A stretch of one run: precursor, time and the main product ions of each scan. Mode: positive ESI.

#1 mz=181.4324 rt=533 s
133.085 10 / 89.059 22 / 87.044 8 / 84.959 15 / 81.069 6 / 77.038 7 / 73.028 7 / 72.936 7 / 64.927 46 / 62.928 100

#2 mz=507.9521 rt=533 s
214.915 10 / 89.059 23 / 87.043 10 / 84.959 15 / 77.038 11 / 73.028 7 / 72.937 14 / 71.929 8 / 64.926 39 / 62.928 100

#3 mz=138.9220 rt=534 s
133.085 9 / 91.053 7 / 89.059 28 / 87.044 8 / 84.959 19 / 77.038 11 / 73.028 10 / 72.937 12 / 64.927 36 / 62.928 100

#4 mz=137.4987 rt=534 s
133.085 7 / 91.054 7 / 89.059 23 / 87.043 7 / 84.959 19 / 79.054 5 / 77.038 8 / 72.937 12 / 64.927 43 / 62.929 100

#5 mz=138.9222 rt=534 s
133.085 8 / 89.059 27 / 87.043 8 / 84.958 16 / 77.038 11 / 73.028 8 / 72.936 15 / 70.065 7 / 64.926 52 / 62.928 100

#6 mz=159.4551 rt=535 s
140.915 5 / 91.053 6 / 89.059 23 / 87.043 8 / 84.959 13 / 77.039 5 / 73.028 7 / 72.937 12 / 64.926 46 / 62.929 100

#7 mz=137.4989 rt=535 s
133.085 8 / 91.052 7 / 89.059 22 / 87.043 10 / 84.959 15 / 73.028 9 / 72.937 13 / 70.065 8 / 64.927 47 / 62.928 100

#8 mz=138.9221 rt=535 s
133.085 7 / 91.054 9 / 89.059 23 / 87.043 8 / 84.959 17 / 77.038 7 / 73.028 8 / 72.936 10 / 64.927 40 / 62.928 100

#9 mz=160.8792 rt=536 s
133.084 6 / 91.054 6 / 89.059 17 / 84.959 13 / 79.053 6 / 77.038 9 / 72.936 10 / 67.054 7 / 64.927 38 / 62.928 100

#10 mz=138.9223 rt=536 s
133.085 7 / 91.053 8 / 89.059 19 / 87.043 6 / 84.959 16 / 77.037 9 / 73.027 10 / 72.936 13 / 64.927 40 / 62.928 100

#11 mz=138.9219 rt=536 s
133.085 6 / 91.054 7 / 89.059 15 / 84.959 11 / 79.054 6 / 77.038 6 / 72.936 9 / 71.929 6 / 64.926 37 / 62.929 100

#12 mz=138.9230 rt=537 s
91.053 5 / 89.059 20 / 87.043 7 / 84.959 8 / 77.038 10 / 73.028 6 / 72.937 11 / 70.065 9 / 64.926 35 / 62.929 100

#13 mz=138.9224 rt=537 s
91.054 6 / 89.059 17 / 87.043 8 / 84.959 10 / 79.054 9 / 77.038 11 / 73.028 8 / 72.937 10 / 64.926 38 / 62.928 100

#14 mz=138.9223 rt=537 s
91.053 7 / 89.059 12 / 87.043 9 / 84.959 11 / 77.038 10 / 73.028 6 / 72.937 12 / 70.065 6 / 64.926 38 / 62.929 100

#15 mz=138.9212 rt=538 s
91.054 5 / 89.059 19 / 87.043 6 / 84.960 9 / 79.053 7 / 77.038 7 / 72.937 12 / 65.039 5 / 64.927 38 / 62.929 100

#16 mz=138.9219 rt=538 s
91.053 6 / 89.059 15 / 87.044 7 / 84.959 9 / 79.054 5 / 77.039 9 / 72.937 8 / 67.052 6 / 64.927 48 / 62.928 100

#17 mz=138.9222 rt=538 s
91.054 7 / 89.059 9 / 84.959 7 / 79.054 5 / 77.038 14 / 73.027 8 / 72.936 10 / 70.063 5 / 64.927 36 / 62.929 100

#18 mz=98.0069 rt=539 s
91.053 7 / 89.060 19 / 87.044 6 / 84.959 12 / 77.038 13 / 73.028 7 / 72.937 14 / 70.065 5 / 64.927 43 / 62.928 100

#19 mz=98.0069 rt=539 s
91.054 9 / 89.060 12 / 84.959 9 / 79.053 8 / 77.038 13 / 73.027 7 / 72.936 9 / 67.053 7 / 64.927 49 / 62.929 100

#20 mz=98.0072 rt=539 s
91.053 6 / 89.059 14 / 84.959 6 / 77.038 13 / 72.937 9 / 71.929 6 / 70.065 8 / 67.054 7 / 64.927 47 / 62.928 100

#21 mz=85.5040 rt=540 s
81.069 6 / 79.054 5 / 77.037 8 / 73.027 5 / 72.936 8 / 71.049 4 / 70.064 6 / 65.038 4 / 64.927 46 / 62.928 100

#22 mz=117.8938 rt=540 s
91.052 7 / 90.976 7 / 89.057 12 / 84.959 9 / 79.053 5 / 77.038 10 / 72.936 9 / 71.929 5 / 64.927 39 / 62.928 100

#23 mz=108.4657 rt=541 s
91.054 8 / 89.059 12 / 84.958 7 / 80.050 5 / 77.038 10 / 72.936 11 / 71.928 7 / 65.037 5 / 64.927 48 / 62.928 100

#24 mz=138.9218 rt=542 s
91.054 6 / 90.976 6 / 89.059 14 / 84.958 10 / 79.053 5 / 77.038 13 / 73.029 6 / 72.936 10 / 64.927 47 / 62.928 100

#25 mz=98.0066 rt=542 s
91.054 7 / 89.060 6 / 84.958 8 / 77.038 11 / 72.936 11 / 70.064 7 / 69.069 5 / 67.053 5 / 64.927 41 / 62.928 100

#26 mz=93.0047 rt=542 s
91.053 5 / 89.059 9 / 84.959 8 / 79.053 6 / 77.038 11 / 72.936 14 / 71.928 5 / 67.053 5 / 64.927 50 / 62.929 100

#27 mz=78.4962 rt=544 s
72.937 8 / 71.927 4 / 70.065 6 / 64.926 44 / 62.928 100

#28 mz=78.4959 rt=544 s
73.027 4 / 72.936 8 / 71.928 7 / 68.048 4 / 67.054 4 / 64.927 40 / 62.928 100

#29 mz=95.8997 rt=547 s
91.053 6 / 90.976 9 / 84.959 6 / 81.070 5 / 79.053 8 / 77.038 13 / 72.936 10 / 67.053 7 / 64.927 42 / 62.928 100

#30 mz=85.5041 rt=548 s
77.038 9 / 73.027 4 / 72.937 12 / 71.928 4 / 64.927 44 / 62.928 100

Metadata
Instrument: 6540 Q-TOF LC/MS
Preparation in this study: Purified toxin standards analysed by reverse-phase LC-MS/MS on an Agilent 6540 Q-TOF.
Material: azaspiracid AZA-9
Run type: standard
Title: MetaboLights MTBLS599 - GNPS Marine toxins spectral database for dereplication purpose
Accession: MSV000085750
